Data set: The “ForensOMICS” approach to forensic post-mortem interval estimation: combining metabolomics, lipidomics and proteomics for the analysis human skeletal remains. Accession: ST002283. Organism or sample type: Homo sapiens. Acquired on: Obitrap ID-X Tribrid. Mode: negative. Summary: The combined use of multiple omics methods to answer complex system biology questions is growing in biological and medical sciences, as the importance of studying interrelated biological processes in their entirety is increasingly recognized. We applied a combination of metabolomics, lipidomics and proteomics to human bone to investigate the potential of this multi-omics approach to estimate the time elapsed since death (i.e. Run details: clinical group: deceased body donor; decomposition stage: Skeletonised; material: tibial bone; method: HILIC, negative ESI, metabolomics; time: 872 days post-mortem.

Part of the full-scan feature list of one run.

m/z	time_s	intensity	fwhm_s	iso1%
560.347	54	4.4e4	41	29
369.084	86	4.5e4	8	-
416.282	87	2.3e5	8	24
438.287	87	4.7e4	7	-
511.174	88	9.9e4	8	38
469.127	88	4.4e4	7	40
544.311	88	2.6e5	7	36
405.266	88	2.3e5	9	23
616.350	88	2.3e5	8	41
368.081	88	2.1e5	10	-
403.286	88	2.0e5	7	24
691.534	88	1.4e5	8	54
421.278	88	5.9e4	7	-
730.436	88	5.4e4	8	49
377.243	88	4.8e4	8	-
527.287	88	4.4e4	11	-
421.297	89	1.4e5	7	-
493.358	89	1.0e5	23	39
569.334	89	1.0e5	7	44
600.373	89	6.0e4	7	38
763.573	89	4.8e4	7	54
405.302	90	8.4e4	8	30
377.300	90	5.3e4	8	-
451.308	90	5.2e4	10	-
606.072	90	8.9e4	8	-
489.265	91	7.4e4	8	-
523.235	91	5.1e4	8	-
370.074	92	1.2e5	9	-
473.253	92	2.6e5	7	25
579.160	92	1.1e5	9	-
604.184	92	4.3e4	6	-
414.118	93	4.4e4	7	-
432.992	93	4.3e4	6	-
1136.523	94	4.7e4	2	-
1152.541	94	4.6e4	4	-
386.968	95	1.7e5	6	-
925.441	95	1.3e5	6	54
415.120	95	7.1e4	3	-
987.467	95	6.9e4	6	-
831.560	95	5.8e4	6	73
